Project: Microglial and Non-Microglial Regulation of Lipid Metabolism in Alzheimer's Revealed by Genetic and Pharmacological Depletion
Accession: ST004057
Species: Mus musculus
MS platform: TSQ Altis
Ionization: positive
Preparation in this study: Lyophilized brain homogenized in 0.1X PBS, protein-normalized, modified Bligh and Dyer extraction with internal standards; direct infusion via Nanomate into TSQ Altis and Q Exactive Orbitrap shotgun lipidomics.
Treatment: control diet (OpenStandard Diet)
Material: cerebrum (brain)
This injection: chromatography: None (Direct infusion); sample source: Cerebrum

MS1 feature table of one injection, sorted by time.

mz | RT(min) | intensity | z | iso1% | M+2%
896.0 | 6.87 | 3.1e5 | - | - | -
955.4 | 6.87 | 3.0e5 | - | - | -
968.4 | 6.87 | 3.0e5 | - | - | -
945.5 | 6.87 | 2.8e5 | 1 | 92 | -
613.8 | 6.87 | 2.7e5 | - | - | -
921.6 | 6.87 | 2.6e5 | - | - | -
948.3 | 6.87 | 2.6e5 | 1 | 60 | -
778.9 | 6.88 | 7.0e5 | - | - | -
969.7 | 6.88 | 3.3e5 | - | - | -
627.3 | 6.88 | 3.0e5 | - | - | -
974.9 | 6.88 | 2.8e5 | - | - | -
964.4 | 6.88 | 2.7e5 | - | - | -
663.0 | 6.88 | 2.7e5 | - | - | -
978.3 | 6.88 | 2.6e5 | - | - | -
719.3 | 6.89 | 3.9e5 | - | - | -
890.6 | 6.89 | 3.0e5 | - | - | -
936.7 | 6.89 | 2.9e5 | - | - | -
927.3 | 6.89 | 2.7e5 | - | - | -
747.4 | 6.91 | 1.4e6 | - | - | -
724.9 | 6.91 | 9.3e5 | - | - | -
709.5 | 6.91 | 6.4e5 | - | - | -
601.1 | 6.91 | 3.8e5 | - | - | -
879.7 | 6.91 | 3.4e5 | - | - | -
876.7 | 6.91 | 3.4e5 | - | - | -
962.2 | 6.91 | 3.1e5 | - | - | -
967.6 | 6.91 | 2.9e5 | - | - | -
875.0 | 6.91 | 2.7e5 | - | - | -
867.6 | 6.92 | 3.5e5 | - | - | -
716.3 | 6.92 | 3.2e5 | - | - | -
875.7 | 6.92 | 2.9e5 | - | - | -
927.8 | 6.92 | 2.7e5 | - | - | -
893.0 | 6.92 | 2.7e5 | - | - | -
940.9 | 6.92 | 2.7e5 | - | - | -
727.3 | 6.93 | 4.0e5 | - | - | -
895.5 | 6.93 | 3.2e5 | - | - | -
720.6 | 6.93 | 3.0e5 | - | - | -
861.2 | 6.93 | 2.9e5 | - | - | -
906.0 | 6.93 | 2.6e5 | - | - | -
718.6 | 6.95 | 4.0e5 | - | - | -
689.2 | 6.95 | 3.1e5 | - | - | -
987.3 | 6.95 | 2.7e5 | - | - | -
745.6 | 6.96 | 5.3e5 | - | - | -
872.5 | 6.96 | 4.1e5 | - | - | -
887.6 | 6.96 | 3.5e5 | - | - | -
882.8 | 6.96 | 3.4e5 | - | - | -
935.4 | 6.96 | 2.7e5 | - | - | -
959.8 | 6.96 | 2.6e5 | - | - | -
987.8 | 6.96 | 2.6e5 | - | - | -
986.9 | 6.96 | 2.6e5 | - | - | -
824.4 | 6.97 | 5.4e5 | - | - | -
893.6 | 6.97 | 3.2e5 | 1 | 87 | -
668.9 | 6.97 | 3.1e5 | - | - | -
969.0 | 6.97 | 3.1e5 | - | - | -
947.0 | 6.97 | 3.0e5 | - | - | -
906.5 | 6.97 | 3.0e5 | - | - | -
929.9 | 6.97 | 2.6e5 | - | - | -
724.2 | 6.99 | 2.0e6 | - | - | -
730.6 | 6.99 | 8.3e5 | - | - | -
647.6 | 6.99 | 3.6e5 | - | - | -
667.5 | 6.99 | 3.2e5 | - | - | -
902.2 | 6.99 | 3.2e5 | - | - | -
921.1 | 6.99 | 2.9e5 | - | - | -
715.6 | 6.99 | 2.8e5 | - | - | -
994.5 | 6.99 | 2.8e5 | - | - | -
897.3 | 7.00 | 3.6e5 | - | - | -
702.8 | 7.00 | 2.9e5 | - | - | -
875.4 | 7.00 | 2.8e5 | - | - | -
990.8 | 7.00 | 2.5e5 | - | - | -
884.8 | 9.02 | 2.8e5 | - | - | -
678.0 | 9.02 | 2.8e5 | - | - | -
366.2 | 9.04 | 6.4e5 | - | - | -
369.2 | 9.04 | 4.5e5 | - | - | -
521.2 | 9.04 | 3.2e5 | - | - | -
595.7 | 9.04 | 3.1e5 | - | - | -
609.3 | 9.04 | 2.6e5 | - | - | -
931.7 | 9.04 | 2.6e5 | - | - | -
535.3 | 9.07 | 6.0e5 | 1 | 51 | -
537.3 | 9.07 | 4.5e5 | - | - | -
532.2 | 9.07 | 3.9e5 | - | - | -
864.9 | 9.07 | 3.5e5 | - | - | -
447.2 | 9.07 | 3.2e5 | - | - | -
439.2 | 9.07 | 3.2e5 | - | - | -
958.3 | 9.07 | 3.0e5 | - | - | -
517.3 | 9.07 | 2.9e5 | - | - | -
533.2 | 9.07 | 2.6e5 | - | - | -
550.3 | 9.07 | 2.6e5 | - | - | -
377.2 | 9.09 | 2.0e6 | 1 | 19 | 27
421.2 | 9.09 | 9.1e5 | 1 | 28 | 28
526.1 | 9.09 | 7.4e5 | - | - | -
373.1 | 9.09 | 4.8e5 | - | - | -
595.3 | 9.09 | 4.7e5 | - | - | -
599.2 | 9.09 | 4.3e5 | 1 | 60 | -
355.2 | 9.09 | 4.2e5 | - | - | -
375.1 | 9.09 | 3.9e5 | - | - | -
545.3 | 9.09 | 3.9e5 | - | - | -
477.2 | 9.09 | 3.7e5 | - | - | -
572.4 | 9.09 | 3.0e5 | - | - | -
596.4 | 9.09 | 3.0e5 | 1 | 61 | -
546.3 | 9.09 | 2.7e5 | - | - | -
670.5 | 9.09 | 2.6e5 | - | - | -
376.2 | 9.09 | 2.6e5 | - | - | -
425.2 | 9.11 | 7.1e5 | - | - | -
527.1 | 9.11 | 5.5e5 | - | - | -
579.4 | 9.11 | 4.7e5 | - | - | -
501.2 | 9.11 | 3.2e5 | - | - | -
530.3 | 9.11 | 3.1e5 | - | - | -
857.8 | 9.11 | 2.8e5 | - | - | -
393.1 | 9.13 | 8.1e5 | 1 | 23 | -
509.2 | 9.13 | 4.8e5 | 1 | 44 | -
914.1 | 9.13 | 3.9e5 | - | - | -
479.2 | 9.13 | 3.3e5 | 1 | 42 | -
569.3 | 9.13 | 3.0e5 | - | - | -
487.2 | 9.13 | 2.9e5 | - | - | -
350.2 | 9.15 | 4.7e6 | 1 | 23 | 4
528.2 | 9.15 | 4.8e5 | - | - | -
579.1 | 9.15 | 3.6e5 | - | - | -
353.1 | 9.15 | 3.2e5 | - | - | -
383.1 | 9.15 | 2.8e5 | - | - | -
880.8 | 9.15 | 2.7e5 | - | - | -
469.1 | 9.15 | 2.6e5 | - | - | -
465.2 | 9.17 | 5.5e5 | 1 | 42 | -
437.2 | 9.17 | 3.7e5 | - | - | -
529.2 | 9.17 | 3.4e5 | - | - | -
491.2 | 9.17 | 3.3e5 | - | - | -
463.2 | 9.17 | 3.0e5 | - | - | -
886.9 | 9.17 | 2.7e5 | - | - | -
621.6 | 9.17 | 2.6e5 | - | - | -
531.3 | 9.20 | 2.7e5 | - | - | -
553.3 | 9.22 | 3.6e5 | - | - | -
505.2 | 9.24 | 3.8e5 | - | - | -
508.3 | 9.24 | 3.1e5 | - | - | -
467.2 | 9.24 | 2.8e5 | - | - | -
896.1 | 9.24 | 2.6e5 | - | - | -
507.2 | 9.24 | 2.5e5 | - | - | -
461.2 | 9.26 | 4.6e5 | - | - | -
593.2 | 9.26 | 3.2e5 | - | - | -
633.4 | 9.26 | 2.7e5 | - | - | -
937.8 | 9.26 | 2.6e5 | 1 | 78 | -
575.2 | 9.26 | 2.6e5 | - | - | -
397.2 | 9.28 | 6.5e5 | - | - | -
749.9 | 9.28 | 3.4e5 | - | - | -
717.1 | 9.28 | 2.7e5 | - | - | -
751.2 | 9.31 | 4.2e5 | - | - | -
844.8 | 9.31 | 3.1e5 | - | - | -
580.3 | 9.33 | 2.6e5 | - | - | -
541.1 | 9.35 | 3.0e5 | - | - | -
712.0 | 9.35 | 2.7e5 | - | - | -
574.4 | 9.35 | 2.7e5 | - | - | -
417.2 | 9.37 | 3.5e5 | - | - | -
727.1 | 9.37 | 3.0e5 | - | - | -
551.3 | 9.39 | 3.5e5 | - | - | -
866.3 | 9.41 | 3.1e5 | - | - | -
621.3 | 9.41 | 3.1e5 | - | - | -
895.3 | 9.44 | 2.5e5 | - | - | -
712.8 | 9.46 | 3.1e5 | - | - | -
689.1 | 9.48 | 2.8e5 | - | - | -
565.3 | 9.48 | 2.6e5 | - | - | -
864.2 | 9.50 | 2.8e5 | - | - | -
749.4 | 9.52 | 6.4e5 | - | - | -
731.4 | 9.52 | 4.4e5 | - | - | -
459.2 | 9.54 | 2.8e5 | - | - | -
730.2 | 9.57 | 3.9e5 | - | - | -
687.5 | 9.57 | 2.8e5 | - | - | -
733.1 | 9.61 | 2.8e5 | - | - | -
746.7 | 9.63 | 7.8e5 | - | - | -
529.3 | 9.63 | 2.6e5 | - | - | -
883.5 | 9.63 | 2.6e5 | - | - | -
710.5 | 9.65 | 7.3e5 | - | - | -
824.7 | 9.65 | 3.3e5 | - | - | -
631.4 | 9.65 | 2.8e5 | - | - | -
877.6 | 9.65 | 2.6e5 | - | - | -
669.2 | 9.65 | 2.6e5 | - | - | -
731.8 | 9.67 | 4.1e5 | - | - | -
709.3 | 9.67 | 3.1e5 | - | - | -
689.3 | 9.72 | 2.7e5 | - | - | -
750.8 | 9.74 | 3.2e5 | - | - | -
691.3 | 9.76 | 2.7e5 | - | - | -
749.9 | 9.78 | 3.6e5 | - | - | -
712.1 | 9.83 | 2.6e5 | - | - | -
579.4 | 9.85 | 3.0e5 | - | - | -
711.0 | 9.89 | 4.7e5 | - | - | -
676.3 | 9.91 | 2.6e5 | - | - | -
669.5 | 9.91 | 2.6e5 | - | - | -
651.6 | 9.96 | 2.6e5 | - | - | -
707.6 | 9.98 | 3.0e5 | - | - | -
751.8 | 10.02 | 3.1e5 | - | - | -
914.0 | 10.02 | 2.6e5 | - | - | -
748.7 | 12.24 | 3.1e5 | - | - | -
778.6 | 12.29 | 4.4e5 | - | - | -
752.3 | 12.33 | 4.3e5 | - | - | -
710.9 | 12.34 | 3.8e5 | - | - | -
724.9 | 12.43 | 2.9e5 | - | - | -
777.3 | 12.44 | 3.7e5 | - | - | -
805.7 | 12.46 | 4.0e5 | - | - | -
786.3 | 12.46 | 3.8e5 | - | - | -
748.8 | 12.51 | 3.0e5 | - | - | -
778.9 | 12.59 | 4.3e5 | - | - | -
749.5 | 12.66 | 2.7e5 | - | - | -
736.7 | 12.68 | 3.4e5 | - | - | -
748.0 | 12.83 | 3.7e5 | - | - | -
